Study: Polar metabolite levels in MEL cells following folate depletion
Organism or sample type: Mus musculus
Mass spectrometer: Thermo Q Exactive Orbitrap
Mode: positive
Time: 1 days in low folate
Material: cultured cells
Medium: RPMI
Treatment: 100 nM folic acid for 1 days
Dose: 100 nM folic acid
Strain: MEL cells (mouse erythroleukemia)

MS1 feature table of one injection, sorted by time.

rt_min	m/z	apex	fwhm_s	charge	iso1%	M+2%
7.10	206.992	5.5e4	18	-	-	-
7.14	124.024	5.3e5	33	-	-	-
7.14	188.176	4.4e5	203	-	-	-
7.14	257.074	2.5e5	16	-	-	-
7.14	241.079	1.8e5	12	-	-	-
7.14	186.196	1.5e5	54	-	-	-
7.14	98.975	1.5e5	30	-	-	-
7.14	273.048	1.5e5	12	-	-	-
7.14	245.233	1.2e5	27	-	-	-
7.14	158.012	1.2e5	29	-	-	-
7.14	239.106	1.1e5	9	-	-	-
7.14	230.006	9.1e4	37	-	-	-
7.14	246.074	6.7e4	28	-	-	-
7.14	145.170	6.2e4	42	-	-	-
7.14	245.149	5.8e4	42	-	-	-
7.14	151.012	5.7e4	42	-	-	-
7.14	272.138	5.7e4	15	-	-	-
7.16	315.172	6.6e4	8	-	-	-
7.18	89.107	4.0e5	119	-	-	-
7.18	214.032	2.4e5	34	-	-	-
7.18	232.083	1.5e5	9	-	-	-
7.18	170.081	1.5e5	12	-	-	-
7.18	171.076	1.4e5	9	-	-	-
7.18	371.192	1.3e5	8	-	-	-
7.18	174.014	1.2e5	9	-	-	-
7.18	253.129	1.1e5	8	-	-	-
7.18	201.087	9.9e4	14	-	-	-
7.18	164.092	8.9e4	14	-	-	-
7.18	172.097	7.5e4	26	-	-	-
7.18	219.080	6.8e4	12	-	-	-
7.18	269.044	6.5e4	8	-	-	-
7.18	253.067	6.1e4	8	-	-	-
7.18	186.160	6.0e4	23	-	-	-
7.18	240.207	5.7e4	9	-	-	-
7.18	274.106	5.6e4	20	-	-	-
7.18	158.081	5.6e4	30	-	-	-
7.18	680.479	5.2e4	26	-	-	-
7.20	364.125	1.7e5	8	1	7	-
7.20	367.197	8.7e4	9	-	-	-
7.20	312.120	6.1e4	8	-	-	-
7.22	176.038	6.9e5	9	-	-	-
7.22	250.139	6.9e5	7	-	-	-
7.22	70.065	6.5e5	7	-	-	-
7.22	234.145	5.6e5	9	-	-	-
7.22	188.055	5.1e5	9	-	-	-
7.22	172.060	4.6e5	12	-	-	-
7.22	374.106	3.2e5	7	1	17	27
7.22	397.181	3.1e5	7	1	13	-
7.22	261.144	3.0e5	7	-	-	-
7.22	148.060	2.6e5	14	-	-	-
7.22	327.166	1.8e5	8	-	-	-
7.22	346.054	1.8e5	7	-	-	-
7.22	357.177	1.4e5	9	-	-	-
7.22	84.044	1.4e5	12	-	-	-
7.22	149.013	1.3e5	59	-	-	-
7.22	116.126	1.3e5	143	-	-	-
7.22	170.092	1.2e5	9	-	-	-
7.22	188.092	1.1e5	12	-	-	-
7.22	257.186	8.5e4	8	-	-	-
7.22	168.069	7.6e4	15	-	-	-
7.22	396.087	7.5e4	6	-	-	-
7.22	129.066	7.3e4	12	-	-	-
7.22	246.133	7.3e4	156	-	-	-
7.22	341.183	6.8e4	7	-	-	-
7.22	147.076	6.3e4	15	-	-	-
7.22	146.081	6.3e4	15	-	-	-
7.22	429.198	5.9e4	9	-	-	-
7.22	304.175	5.8e4	11	-	-	-
7.22	345.177	5.7e4	7	-	-	-
7.22	173.056	5.7e4	15	-	-	-
7.22	359.204	5.4e4	12	-	-	-
7.23	334.113	2.9e5	8	-	-	-
7.23	311.087	2.6e5	7	1	18	-
7.23	304.150	2.3e5	6	-	-	-
7.23	316.102	2.2e5	8	-	-	-
7.25	72.081	7.9e5	21	-	-	-
7.25	320.145	2.0e5	6	-	-	-
7.25	146.027	1.8e5	11	-	-	-
7.25	467.187	1.1e5	9	-	-	-
7.25	214.127	8.1e4	11	-	-	-
7.25	281.076	6.7e4	10	-	-	-
7.25	233.915	6.5e4	14	-	-	-
7.25	253.103	6.5e4	8	-	-	-
7.25	286.165	6.1e4	7	-	-	-
7.25	314.269	5.4e4	7	-	-	-
7.27	282.083	4.4e5	8	-	-	-
7.27	392.118	1.6e5	8	-	-	-
7.29	146.980	5.1e5	44	-	-	-
7.29	244.094	4.4e5	14	-	-	-
7.29	123.097	2.6e5	9	-	-	-
7.29	191.066	1.4e5	11	-	-	-
7.29	364.087	1.2e5	7	-	-	-
7.29	284.099	1.1e5	7	-	-	-
7.29	288.203	9.2e4	13	-	-	-
7.29	160.181	8.3e4	109	-	-	-
7.29	318.129	7.9e4	7	-	-	-
7.29	260.197	7.4e4	10	-	-	-
7.29	489.358	7.2e4	7	-	-	-
7.29	343.295	6.5e4	7	-	-	-
7.29	336.326	6.3e4	7	-	-	-
